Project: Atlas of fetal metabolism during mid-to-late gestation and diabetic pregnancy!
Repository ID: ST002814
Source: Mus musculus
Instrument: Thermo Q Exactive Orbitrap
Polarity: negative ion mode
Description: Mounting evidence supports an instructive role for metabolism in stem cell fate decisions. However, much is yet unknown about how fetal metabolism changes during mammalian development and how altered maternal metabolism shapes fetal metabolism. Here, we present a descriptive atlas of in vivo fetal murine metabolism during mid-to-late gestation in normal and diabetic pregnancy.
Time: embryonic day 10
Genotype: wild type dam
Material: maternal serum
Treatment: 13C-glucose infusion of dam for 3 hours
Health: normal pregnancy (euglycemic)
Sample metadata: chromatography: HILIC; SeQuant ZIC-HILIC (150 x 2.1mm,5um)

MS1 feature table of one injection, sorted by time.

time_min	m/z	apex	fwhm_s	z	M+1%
6.54	135.0185	2.3e4	16	-	-
6.59	279.0518	1.3e5	13	-	-
6.59	224.9783	1.0e5	13	-	-
6.59	458.0218	8.9e4	16	-	-
6.59	211.0000	5.4e4	19	-	-
6.59	178.8137	4.5e4	16	-	-
6.59	402.7786	3.1e4	13	-	-
6.59	184.9530	3.1e4	29	-	-
6.65	142.9156	3.8e5	22	-	-
6.65	140.9177	3.7e5	22	-	-
6.65	300.6835	3.2e5	13	-	-
6.65	205.0364	2.1e5	19	-	-
6.65	219.7773	1.3e5	16	-	-
6.65	222.7718	7.2e4	16	-	-
6.65	176.8161	3.4e4	16	-	-
6.65	228.9705	3.3e4	13	-	-
6.70	216.9527	2.3e5	16	-	-
6.70	288.9967	2.3e5	28	-	-
6.70	411.0810	2.0e5	22	-	-
6.70	167.0425	1.1e5	19	-	-
6.70	239.1138	1.0e5	19	-	-
6.70	290.9911	1.0e5	28	-	-
6.70	135.0698	8.9e4	25	-	-
6.70	167.0762	8.9e4	22	-	-
6.70	279.0030	7.9e4	16	-	-
6.70	401.1045	7.2e4	9	-	-
6.70	184.8214	6.7e4	15	-	-
6.70	135.0241	5.8e4	16	-	-
6.70	196.8323	4.7e4	18	-	-
6.70	330.8600	4.6e4	19	-	-
6.70	403.0652	4.4e4	16	-	-
6.70	359.1561	4.2e4	16	-	-
6.75	252.8830	4.0e5	18	-	-
6.75	254.8810	3.6e5	25	-	-
6.75	262.9946	3.5e5	24	-	-
6.75	260.9968	2.9e5	15	-	-
6.75	149.0439	2.8e5	31	-	-
6.75	239.0024	2.7e5	12	-	-
6.75	168.0169	2.0e5	28	-	-
6.75	305.0436	1.8e5	28	-	-
